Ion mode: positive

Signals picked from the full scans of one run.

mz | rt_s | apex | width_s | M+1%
114.971 | 120 | 1.6e1 | 10 | -
143.960 | 120 | 1.4e1 | 6 | -
128.950 | 121 | 4.2e1 | 3 | -
233.151 | 121 | 1.8e1 | 3 | -
139.015 | 121 | 1.1e1 | 3 | -
112.956 | 121 | 9.1e0 | 6 | -
155.005 | 122 | 1.9e1 | 6 | -
322.076 | 123 | 7.2e0 | 3 | -
102.092 | 124 | 2.9e1 | 27 | -
111.020 | 124 | 1.4e1 | 5 | -
117.954 | 124 | 1.3e1 | 3 | -
100.510 | 126 | 8.1e0 | 5 | -
193.922 | 126 | 8.1e0 | 2 | -
422.113 | 128 | 1.8e1 | 4 | -
128.952 | 130 | 3.8e1 | 12 | -
117.939 | 131 | 1.4e1 | 4 | -
155.000 | 132 | 2.1e1 | 5 | -
142.965 | 132 | 1.2e1 | 4 | -
186.957 | 133 | 2.8e1 | 8 | -
150.058 | 133 | 1.2e1 | 5 | -
201.015 | 134 | 9.2e0 | 6 | -
112.015 | 134 | 8.1e0 | 4 | -
203.141 | 135 | 3.6e1 | 3 | -
100.508 | 139 | 1.1e1 | 12 | -
159.960 | 139 | 8.1e0 | 3 | -
142.964 | 139 | 7.6e0 | 3 | -
169.970 | 140 | 9.1e0 | 3 | -
143.960 | 141 | 1.6e1 | 5 | -
112.016 | 142 | 7.1e0 | 4 | -
186.956 | 143 | 2.9e1 | 3 | -
111.974 | 143 | 1.7e1 | 4 | -
158.003 | 143 | 1.2e1 | 8 | -
111.017 | 144 | 1.6e1 | 10 | -
114.971 | 145 | 1.2e1 | 4 | -
117.932 | 145 | 1.1e1 | 7 | -
130.966 | 146 | 4.6e1 | 30 | -
169.045 | 147 | 1.8e1 | 4 | -
114.969 | 147 | 9.9e0 | 5 | -
115.966 | 147 | 7.7e0 | 4 | -
149.950 | 147 | 7.1e0 | 5 | -
